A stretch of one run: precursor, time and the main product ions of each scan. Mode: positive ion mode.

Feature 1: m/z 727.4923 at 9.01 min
peaks <- data.frame(mz = c(724.490, 724.988, 698.490, 723.977, 137.107, 255.235, 467.315, 725.564, 671.956, 724.559, 309.270, 685.450, 249.913, 723.503, 391.234, 467.797, 451.395, 699.042),
  rel = c(1000, 540, 460, 330, 276, 276, 216, 211, 205, 200, 189, 189, 173, 173, 168, 168, 162, 162))

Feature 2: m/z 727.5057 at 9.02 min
peaks <- data.frame(mz = c(727.503, 725.471, 725.001, 724.523, 725.975, 724.475, 725.563, 307.264, 173.151, 310.278, 117.092, 723.936, 233.172, 723.485, 352.314, 724.928, 429.252, 307.963),
  rel = c(1000, 177, 109, 95, 77, 71, 68, 57, 55, 48, 46, 44, 42, 41, 40, 40, 39, 37))

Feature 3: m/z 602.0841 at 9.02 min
peaks <- data.frame(mz = c(411.362, 412.373, 599.398, 81.032, 600.385, 317.178, 600.430, 117.091, 600.070, 302.712, 186.126, 319.188, 496.334, 215.146, 331.221, 99.078, 248.160, 291.178),
  rel = c(1000, 209, 209, 202, 193, 191, 172, 158, 135, 128, 126, 121, 116, 102, 95, 93, 93, 86))

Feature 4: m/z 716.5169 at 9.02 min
peaks <- data.frame(mz = c(714.470, 714.976, 243.176, 309.286, 173.154, 713.468, 713.549, 350.314, 679.474, 322.230, 670.953, 81.031, 115.110, 231.205, 311.288, 214.158, 713.115, 199.107),
  rel = c(1000, 638, 245, 233, 181, 178, 159, 153, 153, 144, 138, 135, 135, 129, 126, 123, 107, 104))

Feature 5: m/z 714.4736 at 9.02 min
peaks <- data.frame(mz = c(714.475, 309.276, 214.155, 712.425, 175.130, 185.133, 278.937, 243.183, 636.426, 487.334, 644.309, 694.639, 711.487, 393.198, 430.292, 269.708, 281.301, 283.254),
  rel = c(1000, 358, 308, 269, 254, 229, 204, 194, 194, 189, 179, 179, 179, 174, 174, 169, 169, 164))

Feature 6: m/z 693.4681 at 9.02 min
peaks <- data.frame(mz = c(693.464, 190.901, 690.454, 691.516, 304.194, 309.278, 311.297, 175.134, 691.453, 251.160, 642.455, 262.193, 308.261, 679.456, 283.260, 461.193, 689.496, 330.234),
  rel = c(1000, 150, 136, 136, 127, 124, 121, 118, 118, 112, 109, 100, 100, 100, 94, 94, 94, 91))

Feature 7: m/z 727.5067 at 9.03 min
peaks <- data.frame(mz = c(727.505, 724.497, 725.542, 724.250, 723.982, 725.033, 725.491, 311.299, 725.804, 309.276, 724.748, 117.091, 177.112, 725.435, 302.693, 644.429, 725.992, 141.094),
  rel = c(1000, 190, 182, 151, 141, 123, 114, 69, 65, 57, 56, 54, 51, 43, 42, 41, 40, 38))

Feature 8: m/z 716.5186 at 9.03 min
peaks <- data.frame(mz = c(714.473, 714.972, 173.157, 214.152, 115.111, 243.176, 81.032, 272.197, 185.133, 410.284, 713.540, 301.721, 307.272, 309.281, 585.381, 609.732, 186.131, 269.717),
  rel = c(1000, 802, 355, 331, 296, 231, 175, 172, 166, 160, 160, 142, 133, 127, 127, 121, 118, 115))

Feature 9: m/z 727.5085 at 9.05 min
peaks <- data.frame(mz = c(727.506, 725.542, 724.493, 725.022, 309.278, 723.984, 214.157, 724.753, 272.194, 724.539, 117.087, 378.214, 724.944, 323.264, 535.280, 111.081, 283.257, 369.264),
  rel = c(1000, 112, 69, 64, 57, 40, 31, 30, 28, 27, 24, 24, 24, 23, 22, 20, 20, 19))

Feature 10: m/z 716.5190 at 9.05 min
peaks <- data.frame(mz = c(714.976, 214.157, 173.152, 714.471, 185.134, 243.178, 115.112, 301.216, 713.530, 231.195, 175.132, 289.242, 233.176, 302.207, 272.200, 545.371, 279.190, 301.723),
  rel = c(1000, 846, 792, 628, 494, 484, 407, 397, 266, 260, 247, 192, 183, 176, 160, 157, 131, 125))

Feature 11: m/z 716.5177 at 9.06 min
peaks <- data.frame(mz = c(214.155, 714.469, 173.153, 714.977, 115.111, 243.178, 185.136, 272.197, 117.091, 81.030, 301.216, 231.195, 233.180, 272.699, 101.097, 429.286, 713.972, 289.238),
  rel = c(1000, 900, 604, 592, 408, 374, 340, 309, 279, 237, 229, 209, 204, 202, 164, 138, 136, 119))

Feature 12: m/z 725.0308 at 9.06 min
peaks <- data.frame(mz = c(723.477, 272.199, 722.438, 331.218, 262.259, 115.114, 721.487, 267.169, 721.574, 691.814, 261.137, 243.798, 685.451, 307.271, 233.897, 297.193, 311.245, 662.395),
  rel = c(1000, 908, 592, 541, 521, 469, 439, 428, 408, 398, 388, 367, 367, 357, 347, 337, 337, 337))

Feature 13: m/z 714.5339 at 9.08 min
peaks <- data.frame(mz = c(214.155, 173.152, 185.136, 243.175, 272.197, 81.032, 117.091, 115.112, 369.262, 101.094, 231.193, 233.172, 371.237, 488.333, 330.734, 272.713, 255.156, 543.383),
  rel = c(1000, 624, 559, 514, 461, 402, 335, 242, 242, 228, 215, 187, 138, 138, 118, 114, 110, 110))

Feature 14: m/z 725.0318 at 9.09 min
peaks <- data.frame(mz = c(725.026, 723.473, 722.142, 115.114, 117.088, 670.968, 175.134, 214.161, 495.256, 228.816, 722.517, 176.790, 233.176, 721.987, 231.195, 719.715, 641.451, 723.106),
  rel = c(1000, 303, 233, 211, 157, 146, 133, 125, 125, 117, 114, 106, 106, 106, 98, 95, 92, 92))

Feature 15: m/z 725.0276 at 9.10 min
peaks <- data.frame(mz = c(725.031, 173.154, 115.113, 272.194, 175.131, 723.506, 723.468, 301.219, 272.699, 721.473, 721.523, 233.187, 291.221, 359.261, 115.080, 223.086, 557.973, 720.977),
  rel = c(1000, 402, 348, 331, 322, 307, 293, 290, 213, 175, 144, 138, 135, 126, 118, 112, 112, 112))

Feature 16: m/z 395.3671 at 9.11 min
peaks <- data.frame(mz = c(395.369, 393.208, 159.113, 255.212, 161.134, 137.133, 281.115, 184.897, 85.104, 335.252, 377.272, 179.083, 271.237, 379.225, 393.304, 147.118, 207.212, 249.096),
  rel = c(1000, 322, 161, 129, 109, 96, 96, 93, 90, 84, 84, 80, 80, 71, 71, 68, 64, 64))

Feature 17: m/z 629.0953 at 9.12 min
peaks <- data.frame(mz = c(629.095, 190.900, 319.180, 590.688, 516.091, 627.477, 626.520, 179.143, 309.276, 627.424, 627.357, 401.120, 208.915, 247.246, 337.730, 613.449, 627.523, 127.074),
  rel = c(1000, 197, 169, 153, 142, 132, 129, 122, 122, 115, 105, 102, 98, 98, 98, 98, 98, 92))

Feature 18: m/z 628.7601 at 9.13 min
peaks <- data.frame(mz = c(628.761, 175.131, 626.935, 244.167, 190.901, 505.342, 267.168, 255.155, 308.270, 485.823, 197.064, 173.133, 113.114, 225.070, 609.545, 108.086, 341.277, 627.105),
  rel = c(1000, 137, 100, 92, 88, 72, 70, 67, 63, 63, 59, 57, 55, 55, 53, 51, 51, 51))

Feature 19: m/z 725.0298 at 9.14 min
peaks <- data.frame(mz = c(725.027, 723.468, 173.156, 640.438, 722.504, 167.095, 723.524, 721.485, 702.172, 716.541, 309.278, 447.272, 272.695, 664.465, 722.476, 175.132, 581.316, 243.187),
  rel = c(1000, 610, 404, 390, 338, 323, 309, 294, 279, 279, 272, 272, 250, 250, 243, 235, 235, 228))

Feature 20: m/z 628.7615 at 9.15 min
peaks <- data.frame(mz = c(628.759, 190.898, 626.910, 626.411, 309.284, 175.132, 117.092, 468.317, 577.537, 217.106, 457.748, 625.472, 405.339, 424.300, 319.195, 572.399, 215.162, 317.161),
  rel = c(1000, 141, 105, 103, 98, 94, 91, 58, 58, 54, 54, 54, 51, 51, 50, 47, 46, 46))

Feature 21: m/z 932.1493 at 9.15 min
peaks <- data.frame(mz = c(932.142, 930.639, 929.656, 309.280, 929.178, 930.287, 847.564, 928.567, 876.344, 159.126, 929.726, 817.895, 123.116, 241.168, 117.090, 325.210, 684.602, 215.093),
  rel = c(1000, 299, 119, 89, 89, 65, 59, 51, 46, 44, 44, 43, 41, 41, 39, 39, 39, 38))

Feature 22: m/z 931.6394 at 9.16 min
peaks <- data.frame(mz = c(931.643, 929.659, 929.307, 929.598, 929.882, 929.166, 927.658, 191.076, 928.929, 928.142, 928.640, 235.156, 592.416, 337.246, 927.600, 794.029, 813.495, 848.054),
  rel = c(1000, 164, 83, 69, 63, 60, 57, 48, 48, 47, 47, 46, 46, 45, 45, 43, 43, 42))

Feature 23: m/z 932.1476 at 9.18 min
peaks <- data.frame(mz = c(932.143, 930.622, 929.150, 928.662, 929.627, 848.547, 930.164, 334.220, 367.209, 840.329, 902.125, 929.676, 857.567, 601.382, 175.131, 206.136, 673.443, 420.325),
  rel = c(1000, 171, 91, 62, 58, 56, 52, 47, 46, 43, 43, 41, 39, 38, 37, 37, 37, 36))

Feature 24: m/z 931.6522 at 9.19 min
peaks <- data.frame(mz = c(931.644, 929.611, 929.673, 847.590, 848.055, 929.271, 927.670, 928.681, 928.093, 929.131, 844.561, 313.227, 930.128, 117.087, 911.497, 331.754, 105.088, 896.513),
  rel = c(1000, 100, 95, 73, 68, 58, 54, 53, 48, 47, 45, 42, 42, 41, 41, 40, 39, 38))

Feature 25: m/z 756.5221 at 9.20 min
peaks <- data.frame(mz = c(756.525, 753.506, 754.016, 754.629, 671.450, 754.538, 687.392, 753.008, 117.090, 133.085, 297.077, 308.023, 375.086, 428.286, 87.048, 291.231, 370.274, 434.352),
  rel = c(1000, 216, 102, 93, 87, 85, 83, 83, 73, 73, 70, 70, 70, 68, 64, 64, 64, 64))

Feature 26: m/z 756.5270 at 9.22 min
peaks <- data.frame(mz = c(756.524, 754.036, 753.533, 753.592, 753.007, 752.505, 243.176, 755.010, 214.157, 537.027, 477.316, 675.020, 675.476, 181.163, 297.706, 754.533, 273.192, 302.705),
  rel = c(1000, 68, 60, 58, 48, 47, 38, 38, 37, 29, 28, 26, 25, 24, 24, 24, 23, 22))

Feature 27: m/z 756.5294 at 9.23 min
peaks <- data.frame(mz = c(756.529, 754.557, 754.512, 753.486, 754.049, 243.179, 753.556, 267.159, 291.210, 754.985, 101.071, 678.453, 293.182, 704.867, 754.151, 447.288, 493.326, 714.484),
  rel = c(1000, 47, 44, 22, 20, 17, 16, 14, 14, 14, 14, 14, 13, 13, 13, 13, 13, 12))

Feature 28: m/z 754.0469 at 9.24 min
peaks <- data.frame(mz = c(754.051, 751.572, 751.505, 173.157, 289.722, 752.018, 505.322, 273.204, 311.213, 302.230, 307.152, 370.234, 233.180, 724.470, 243.170, 670.733, 701.433, 235.168),
  rel = c(1000, 991, 579, 544, 438, 395, 386, 360, 351, 342, 307, 307, 298, 298, 290, 290, 281, 272))

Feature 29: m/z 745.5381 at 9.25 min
peaks <- data.frame(mz = c(214.155, 173.154, 115.111, 243.177, 185.134, 81.030, 117.089, 742.518, 272.699, 101.098, 231.200, 743.514, 272.192, 174.153, 175.134, 745.547, 233.176, 742.986),
  rel = c(1000, 462, 318, 252, 245, 240, 173, 171, 158, 150, 139, 129, 124, 119, 116, 110, 100, 88))

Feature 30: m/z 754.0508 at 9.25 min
peaks <- data.frame(mz = c(754.052, 233.173, 752.492, 323.292, 445.268, 707.348, 195.002, 588.577, 497.353, 642.433, 389.238, 273.187, 185.042, 367.357, 751.585, 699.498, 231.190, 283.262),
  rel = c(1000, 396, 337, 320, 243, 237, 225, 225, 213, 213, 207, 201, 195, 195, 195, 183, 177, 177))
